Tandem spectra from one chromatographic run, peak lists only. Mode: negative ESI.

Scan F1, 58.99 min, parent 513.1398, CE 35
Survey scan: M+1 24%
**MAIN PEAKS** 162.9991; 164.0468; 349.0872; 350.2191; 367.1362; 368.1636; 469.7314; 470.3881
**OTHER PEAKS** 187.0535; 211.2066; 228.0310; 243.1583; 244.9666; 292.6774; 307.1651; 325.2147; 491.8386; 495.5661; 496.2342

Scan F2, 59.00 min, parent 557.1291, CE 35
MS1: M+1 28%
**MAIN PEAKS** 515.0919
**OTHER PEAKS** 455.8857; 499.3900; 513.2855; 517.3976

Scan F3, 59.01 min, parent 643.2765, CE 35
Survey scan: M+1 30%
**MAIN PEAKS** 402.3302; 444.3663; 488.2211; 520.2863; 525.3085; 567.3438; 610.4182; 611.3593
**OTHER PEAKS** 389.2982; 448.3412; 489.2994; 507.3010; 508.3083; 510.5302; 521.2544; 523.3995; 566.2756; 569.5269; 570.3320; 583.4983; 599.3582; 615.2222; 625.2068

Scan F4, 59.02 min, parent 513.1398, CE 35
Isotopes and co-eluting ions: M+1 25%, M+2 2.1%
**MAIN PEAKS** 163.0429; 164.0628; 349.1672; 350.2369; 367.1597; 368.2100; 469.2941; 470.3184
**OTHER PEAKS** 203.0627; 211.1667; 290.3155; 307.1656; 308.0648; 410.3221; 492.2902; 496.3810

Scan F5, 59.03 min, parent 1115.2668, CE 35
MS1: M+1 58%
**MAIN PEAKS** 1027.2549; 1028.2798; 1071.1545; 1072.0265
**OTHER PEAKS** 367.2453; 659.1494; 702.8563; 816.2313; 936.5067; 948.5132; 970.2991; 985.2112; 1029.3418; 1030.2297; 1053.4062; 1098.2345

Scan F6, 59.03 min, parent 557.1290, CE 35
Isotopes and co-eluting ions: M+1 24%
**MAIN PEAKS** 515.2159
**OTHER PEAKS** 265.2913; 357.0539; 368.9932; 455.7535; 472.3048; 473.3940; 479.2603; 493.5718; 513.3889; 517.5010; 521.2950; 528.6887; 529.4066; 540.7394

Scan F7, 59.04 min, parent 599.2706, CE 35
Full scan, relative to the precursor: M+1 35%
**MAIN PEAKS** 513.2601; 555.2838; 563.3321; 581.3737
**OTHER PEAKS** 181.1320; 213.1604; 252.9081; 271.2567; 315.2929; 329.3606; 380.2849; 404.4014; 407.3037; 417.7220; 425.2947; 432.1603; 438.3936; 468.1689; 471.4951; 485.3021; 511.1500; 519.3806; 520.3106; 526.1245; 527.1591; 537.4292; 549.1522; 553.3869; 571.1392; 571.8782; 573.6603; 576.9827; 580.3573; 582.1633; 584.3235; 589.7335

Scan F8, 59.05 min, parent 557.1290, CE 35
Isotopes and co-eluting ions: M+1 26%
**MAIN PEAKS** 513.1983
**OTHER PEAKS** 471.3104

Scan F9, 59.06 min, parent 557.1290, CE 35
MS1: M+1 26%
**MAIN PEAKS** 515.2891
**OTHER PEAKS** 351.3427; 378.3248; 394.3353; 417.3387; 443.4960; 457.3378; 459.4745; 470.1522; 472.6675; 473.5211; 476.3809; 499.5323; 513.2335; 516.4938; 517.4946; 531.9893; 536.5554; 541.2132; 549.7001

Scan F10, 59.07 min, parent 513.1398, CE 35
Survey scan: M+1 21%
**MAIN PEAKS** 163.0582; 164.0730; 349.1234; 350.2350; 367.1712; 368.2394; 469.2273; 470.2943
**OTHER PEAKS** 187.0677; 495.2357

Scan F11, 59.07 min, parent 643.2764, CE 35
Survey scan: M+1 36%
**MAIN PEAKS** 402.2986; 444.2960; 488.2538; 520.2736; 521.2783; 525.3247; 526.3089; 567.3261; 568.3360; 611.3069; 612.3111
**OTHER PEAKS** 355.2741; 403.3990; 431.3355; 445.3321; 448.3404; 449.3828; 475.3144; 476.4121; 489.2366; 490.2440; 507.2902; 508.3244; 509.2973; 522.2390; 523.3567; 524.4232; 539.4406; 569.1573; 570.2672; 571.4300; 583.4358; 599.2817; 600.4188; 615.2979; 625.3656

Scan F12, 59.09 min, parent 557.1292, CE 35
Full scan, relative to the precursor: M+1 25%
**MAIN PEAKS** 513.1800
**OTHER PEAKS** 471.1735

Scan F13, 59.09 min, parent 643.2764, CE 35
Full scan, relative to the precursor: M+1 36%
**MAIN PEAKS** 444.3276; 488.3004; 520.2866; 525.3879; 567.3437; 611.3162
**OTHER PEAKS** 389.3616; 402.2618; 448.2004; 476.2710; 507.2505; 508.2337; 521.3028; 523.3548; 570.4313; 583.4009; 599.4099; 610.2497; 615.2703

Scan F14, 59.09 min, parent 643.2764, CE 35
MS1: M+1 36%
**MAIN PEAKS** 402.2622; 444.2982; 520.3051; 521.2766; 525.5220; 526.4913; 567.3834; 568.3344; 611.3533; 612.4292
**OTHER PEAKS** 355.2777; 389.2858; 390.2914; 403.2986; 445.3200; 448.3647; 449.3171; 476.4029; 477.4032; 488.2194; 489.3528; 499.3989; 507.3187; 508.3278; 509.3837; 522.2998; 523.3467; 524.7100; 570.3497; 571.3351; 583.4223; 584.4506; 599.3834; 600.4648; 615.1827; 616.2824

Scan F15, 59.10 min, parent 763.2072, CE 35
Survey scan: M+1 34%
**MAIN PEAKS** 719.1697
**OTHER PEAKS** 617.2254; 641.2397; 677.3896; 730.7367; 745.2231

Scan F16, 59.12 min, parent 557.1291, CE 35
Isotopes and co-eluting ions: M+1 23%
**MAIN PEAKS** 513.1660

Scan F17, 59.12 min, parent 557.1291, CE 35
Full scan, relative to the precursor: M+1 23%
**MAIN PEAKS** 513.3634; 514.1894
**OTHER PEAKS** 535.8719

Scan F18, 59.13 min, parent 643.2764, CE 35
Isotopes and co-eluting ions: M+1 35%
**MAIN PEAKS** 402.3455; 444.3184; 488.2994; 520.3016; 521.3083; 525.2939; 567.3815; 568.3449; 611.3591; 612.3087
**OTHER PEAKS** 325.2834; 355.3610; 389.3882; 403.2975; 445.3608; 447.4182; 448.3494; 449.4318; 475.4428; 476.4506; 489.3093; 490.4609; 507.3438; 508.3278; 509.3843; 522.4002; 523.3077; 526.4765; 569.3900; 570.3755; 571.3001; 583.3520; 599.3177; 600.4386; 615.3133; 625.2178

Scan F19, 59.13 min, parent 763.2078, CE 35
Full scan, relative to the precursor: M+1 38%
**MAIN PEAKS** 719.2420
**OTHER PEAKS** 617.2609; 641.2784; 730.5186; 744.7686; 745.4980

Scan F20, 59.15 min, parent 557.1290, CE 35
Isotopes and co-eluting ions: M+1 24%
**MAIN PEAKS** 513.1859; 514.1896
**OTHER PEAKS** 471.3450; 472.3499; 535.7164

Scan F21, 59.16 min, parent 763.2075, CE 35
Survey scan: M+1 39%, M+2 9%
**MAIN PEAKS** 719.1707
**OTHER PEAKS** 617.1385; 730.3160; 731.3525; 740.9636; 744.7578; 745.4761

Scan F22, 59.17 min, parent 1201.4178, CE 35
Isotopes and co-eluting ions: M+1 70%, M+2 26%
**MAIN PEAKS** 404.2476; 593.3960; 667.8035; 722.6198; 729.3768; 804.0205; 891.5575; 960.6277; 992.4491; 1011.5457; 1023.3335; 1068.5530; 1095.3250; 1156.5103; 1165.5630; 1166.8226; 1167.9688; 1170.5571

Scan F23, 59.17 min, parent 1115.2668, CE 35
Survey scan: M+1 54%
**MAIN PEAKS** 1027.1840; 1028.2074; 1029.2684; 1031.1680; 1072.1111; 1073.1332
**OTHER PEAKS** 455.4009; 530.4979; 659.3386; 704.9943; 780.2483; 864.3721; 985.2797; 986.2971; 987.3320; 1011.3235; 1029.9946; 1099.3870

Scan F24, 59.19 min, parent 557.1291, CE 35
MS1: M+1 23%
**MAIN PEAKS** 513.2029; 514.1953
**OTHER PEAKS** 472.2596

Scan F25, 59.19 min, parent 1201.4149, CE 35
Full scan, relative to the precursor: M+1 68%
**MAIN PEAKS** 476.2002; 611.3235; 852.7206; 897.7919; 964.1052; 1051.5425; 1095.6763; 1124.7485; 1156.4070; 1165.9542; 1169.4055; 1183.4796; 1184.2617

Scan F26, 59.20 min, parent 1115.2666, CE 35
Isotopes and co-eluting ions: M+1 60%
**MAIN PEAKS** 1028.3041; 1029.2676; 1073.2477
**OTHER PEAKS** 475.1811; 659.6203; 704.0105; 704.9232; 743.1311; 865.0284; 888.8364; 923.5604; 986.3323; 987.3833; 1027.2943; 1030.1841; 1031.1655; 1040.6830; 1066.3700; 1071.8816; 1098.9688

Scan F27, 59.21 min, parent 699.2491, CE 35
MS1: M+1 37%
**MAIN PEAKS** 655.4263
**OTHER PEAKS** 613.2488

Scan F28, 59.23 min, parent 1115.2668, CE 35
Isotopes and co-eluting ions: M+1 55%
**MAIN PEAKS** 1027.6747; 1028.8652; 1029.4984; 1031.1327; 1072.9707; 1073.6042
**OTHER PEAKS** 699.4327; 725.7386; 791.1987; 881.6810; 987.2495; 994.7871; 1069.4999; 1071.0742; 1072.1644; 1084.5361; 1085.2694; 1098.6365; 1099.4304

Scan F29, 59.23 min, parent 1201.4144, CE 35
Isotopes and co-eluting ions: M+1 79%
**MAIN PEAKS** 843.9622; 1000.3639; 1003.3756; 1075.5485; 1157.7549; 1165.4238

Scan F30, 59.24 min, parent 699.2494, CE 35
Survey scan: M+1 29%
**MAIN PEAKS** 655.3113
**OTHER PEAKS** 613.4830; 655.9481; 680.8998

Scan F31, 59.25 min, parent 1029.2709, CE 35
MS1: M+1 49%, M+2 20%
**MAIN PEAKS** 985.2494
**OTHER PEAKS** 291.2042; 471.5088; 557.3782; 659.5931; 677.0997; 682.8796; 759.5950; 848.7532; 871.6093; 943.4456; 956.3617; 965.4783; 992.4546; 1010.6522

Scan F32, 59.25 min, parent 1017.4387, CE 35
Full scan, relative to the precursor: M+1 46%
**MAIN PEAKS** 583.1821; 610.5265; 672.6614; 746.2755; 747.2678; 787.2522; 792.4663; 909.4733; 931.7203; 955.8386; 973.3090; 980.5745; 985.4968; 999.2756
**OTHER PEAKS** 308.1964; 309.2056; 685.3729; 937.7601

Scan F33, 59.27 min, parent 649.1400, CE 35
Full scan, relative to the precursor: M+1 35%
**MAIN PEAKS** 527.1959; 563.2528; 605.1610; 627.0838; 630.2998; 631.4260
**OTHER PEAKS** 258.3131; 359.9484; 373.3854; 397.3064; 399.2156; 411.3563; 417.1477; 470.3488; 492.4515; 493.2964; 494.2223; 496.2724; 521.2847; 541.0903; 547.4886; 553.0263; 556.4681; 562.6366; 565.4888; 571.5485; 572.4622; 586.4620; 587.0757; 603.7711; 611.4443; 613.2215; 614.5566; 616.3705; 617.5056; 620.6563

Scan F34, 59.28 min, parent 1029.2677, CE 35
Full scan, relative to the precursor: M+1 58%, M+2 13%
**MAIN PEAKS** 985.2510
**OTHER PEAKS** 291.1791; 659.2764; 864.0756; 943.5172; 970.5994; 997.3806; 1010.0825; 1011.1404

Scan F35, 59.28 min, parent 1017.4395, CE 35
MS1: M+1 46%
**MAIN PEAKS** 486.4490; 605.3737; 671.4743; 743.6163; 823.7437; 825.1364; 954.2295; 972.9338; 985.5247; 998.7296; 999.5002

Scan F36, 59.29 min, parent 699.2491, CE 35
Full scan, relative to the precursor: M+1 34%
**MAIN PEAKS** 655.4042
**OTHER PEAKS** 509.3568; 544.1876; 613.4022

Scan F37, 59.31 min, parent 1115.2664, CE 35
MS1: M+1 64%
**MAIN PEAKS** 1027.1946; 1071.0999
**OTHER PEAKS** 863.3988; 985.3970; 1029.1387; 1097.1714

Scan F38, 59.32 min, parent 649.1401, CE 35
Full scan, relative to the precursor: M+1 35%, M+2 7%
**MAIN PEAKS** 527.3431; 561.2213; 563.0387; 604.3376; 605.3365; 613.5845; 630.8624; 631.5679
**OTHER PEAKS** 300.1708; 309.3476; 322.0743; 327.0759; 399.1894; 417.2361; 418.2634; 469.4677; 479.3228; 484.3104; 487.3450; 497.0450; 499.5248; 525.6042; 537.2609; 547.3555; 551.1106; 565.3736; 572.2806; 576.5389; 586.2278; 589.1623; 590.6318; 595.3578; 603.4351; 606.4466; 616.3591; 617.2191

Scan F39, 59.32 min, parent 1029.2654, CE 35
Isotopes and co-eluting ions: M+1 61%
**MAIN PEAKS** 985.1953
**OTHER PEAKS** 385.4011; 395.2086; 545.4648; 623.1039; 836.5752; 840.4025; 865.3129; 921.7946; 929.7977; 931.5121; 943.2362; 969.6558; 985.9623; 996.4316; 997.5016; 1009.4497

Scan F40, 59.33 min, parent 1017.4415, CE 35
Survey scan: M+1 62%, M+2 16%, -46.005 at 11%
**MAIN PEAKS** 293.1052; 525.4049; 605.7188; 627.2421; 825.3132; 855.4972; 897.2261; 915.3192; 929.9701; 945.1935; 973.5872; 985.6685; 999.1470
**OTHER PEAKS** 693.7910; 987.1793

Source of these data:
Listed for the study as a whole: Petroselinum crispum, blank sample
MS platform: LTQ-FT (Thermo Fisher Scientific)
Run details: organism: Petroselinum crispum; tissue: shoot; treatment: cultivation shelf grown, 34S labeled; cultivar: Paramount
Title: LC-MS analysis of parsley
